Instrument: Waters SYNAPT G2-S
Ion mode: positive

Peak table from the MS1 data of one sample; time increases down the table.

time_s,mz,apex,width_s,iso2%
473,165.0695,1.8e4,10,-
473,211.1112,1.7e4,13,-
473,99.0804,1.6e4,13,-
473,142.0767,1.6e4,8,-
473,789.3500,1.6e4,8,-
473,115.0541,1.6e4,10,-
473,221.1528,1.5e4,13,-
473,171.1167,1.5e4,13,-
473,834.2780,1.4e4,10,-
473,187.1110,1.4e4,11,-
473,117.0696,1.4e4,17,-
473,811.2810,1.4e4,10,-
473,243.2101,1.4e4,8,-
473,189.1633,1.3e4,8,-
473,199.1112,1.3e4,13,-
473,153.0690,1.3e4,10,-
473,133.0646,1.3e4,13,-
473,161.0957,1.2e4,13,-
473,175.1477,1.2e4,13,-
473,168.0810,1.2e4,8,-
473,191.1063,1.1e4,13,-
473,157.0644,1.1e4,8,-
473,147.1165,1.1e4,11,-
473,147.0801,1.1e4,11,-
473,1148.5372,1.1e4,10,-
473,183.0800,1.1e4,10,-
473,205.0856,1.0e4,8,-
473,251.1632,1.0e4,13,-
473,133.1010,1.0e4,13,-
473,135.0802,1.0e4,13,-
473,119.0855,9.9e3,13,-
473,800.3323,9.8e3,10,-
473,255.1736,9.8e3,13,-
473,118.0650,9.7e3,13,-
473,193.1219,9.6e3,13,-
473,161.1321,9.2e3,13,-
473,725.3922,9.2e3,8,-
473,413.1680,8.6e3,15,-
473,189.1269,8.2e3,13,-
473,227.1790,8.2e3,10,-
